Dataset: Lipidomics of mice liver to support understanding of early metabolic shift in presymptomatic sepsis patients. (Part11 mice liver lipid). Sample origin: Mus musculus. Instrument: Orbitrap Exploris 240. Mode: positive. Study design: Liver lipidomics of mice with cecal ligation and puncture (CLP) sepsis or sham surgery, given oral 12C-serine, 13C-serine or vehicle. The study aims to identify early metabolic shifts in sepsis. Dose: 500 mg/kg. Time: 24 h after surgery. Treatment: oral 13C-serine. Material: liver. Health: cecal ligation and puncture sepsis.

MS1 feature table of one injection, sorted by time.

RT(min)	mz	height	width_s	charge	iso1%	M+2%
14.15	1206.232	1.4e5	3	-	-	-
14.15	245.100	1.4e5	19	-	-	-
14.16	888.303	1.9e5	3	-	-	-
14.16	690.602	1.7e5	4	-	-	-
14.16	1226.303	1.5e5	6	1	58	-
14.16	711.529	1.2e5	6	-	-	-
14.17	569.434	3.8e5	22	1	43	-
14.17	889.303	1.8e5	3	1	85	-
14.18	685.436	1.1e6	30	-	-	-
14.18	966.226	8.9e5	3	1	96	87
14.19	744.592	9.7e5	4	1	62	-
14.19	1140.733	5.1e5	3	1	71	-
14.19	1067.643	4.6e5	3	1	99	28
14.19	657.599	3.2e5	3	-	-	-
14.19	816.299	2.4e5	3	-	-	-
14.19	788.478	1.6e5	6	-	-	-
14.19	766.655	1.4e5	4	-	-	-
14.19	1007.724	1.4e5	5	-	-	-
14.19	662.832	1.3e5	10	-	-	-
14.19	549.416	1.2e5	5	-	-	-
14.20	1322.393	1.3e6	3	1	120	-
14.20	1336.395	1.0e6	5	1	115	90
14.20	765.522	7.5e5	3	1	48	-
14.20	749.547	7.3e5	4	-	-	-
14.20	1335.391	6.5e5	4	-	-	-
14.20	750.555	6.2e5	6	-	-	-
14.20	1316.293	5.7e5	3	1	87	78
14.20	1315.292	4.1e5	3	-	-	-
14.20	1321.376	3.2e5	3	-	-	-
14.20	512.416	2.7e5	150	-	-	-
14.20	772.622	2.5e5	4	-	-	-
14.20	607.459	1.7e5	5	-	-	-
14.20	778.585	1.6e5	11	-	-	-
14.20	354.285	1.5e5	34	-	-	-
14.20	475.415	1.4e5	28	-	-	-
14.20	598.453	1.2e5	23	-	-	-
14.22	837.681	9.5e5	5	1	52	31
14.22	635.617	3.1e5	4	-	-	-
14.22	905.668	2.4e5	5	1	61	-
14.22	700.427	1.8e5	4	-	-	-
14.22	748.542	1.7e5	7	-	-	-
14.22	856.305	1.6e5	8	-	-	-
14.22	720.874	1.6e5	7	-	-	-
14.22	557.348	1.4e5	5	-	-	-
14.22	426.343	1.4e5	84	-	-	-
14.22	786.640	1.3e5	3	-	-	-
14.22	1281.361	1.2e5	9	-	-	-
14.23	844.680	2.1e5	7	-	-	-
14.23	499.314	1.6e5	18	-	-	-
14.23	590.551	1.5e5	44	-	-	-
14.23	893.544	1.2e5	5	-	-	-
14.24	527.435	1.2e5	9	-	-	-
14.25	687.514	9.0e5	4	1	43	14
14.25	597.545	4.3e5	3	-	-	-
14.25	341.305	3.3e5	5	-	-	-
14.25	755.502	2.8e5	4	1	39	-
14.25	269.226	2.1e5	6	-	-	-
14.25	817.608	1.5e5	24	-	-	-
14.25	761.464	1.2e5	7	-	-	-
14.25	1006.720	1.2e5	59	-	-	-
14.26	642.603	1.3e6	4	1	47	12
14.26	681.496	6.0e5	3	1	29	-
14.26	670.635	5.0e5	4	1	49	-
14.26	749.485	4.1e5	4	1	32	-
14.26	313.274	3.7e5	3	-	-	-
14.26	1232.040	3.5e5	3	1	82	-
14.26	677.486	3.0e5	4	-	-	-
14.26	817.472	2.8e5	3	-	-	-
14.26	704.509	2.7e5	6	1	52	-
14.26	750.409	2.5e5	5	1	74	64
14.26	350.254	1.8e5	12	-	-	-
14.26	735.496	1.3e5	3	-	-	-
14.27	1324.320	1.6e5	5	-	-	-
14.27	790.587	1.4e5	14	-	-	-
14.27	1322.319	1.2e5	4	-	-	-
14.28	1242.081	2.3e5	3	1	96	-
14.28	682.635	1.3e5	5	-	-	-
14.28	894.695	1.3e5	3	-	-	-
14.29	645.543	1.3e6	4	1	38	13
14.29	640.588	9.4e5	5	1	45	-
14.29	1170.417	6.4e5	4	1	102	-
14.29	721.596	5.6e5	4	1	50	-
14.29	1056.275	5.5e5	5	1	88	96
14.29	661.518	5.0e5	3	1	61	-
14.29	1172.310	1.4e5	7	-	-	-
14.30	671.559	5.3e5	4	1	44	-
14.30	666.603	5.0e5	5	1	52	-
14.30	1156.383	3.8e5	4	1	84	78
14.30	1143.383	3.0e5	3	1	87	-
14.30	1155.381	2.8e5	3	-	-	-
14.30	716.640	2.5e5	6	1	43	-
14.30	1142.382	2.5e5	3	-	-	-
14.30	1174.306	1.7e5	7	-	-	-
14.31	771.608	3.6e5	4	-	-	-
14.31	1135.285	1.8e5	3	1	81	51
14.31	724.041	1.2e5	23	-	-	-
14.33	785.620	4.3e5	4	-	-	-
14.33	1130.293	3.1e5	3	1	85	92
14.33	770.607	2.7e5	3	-	-	-
14.33	681.845	1.5e5	6	3	91	-
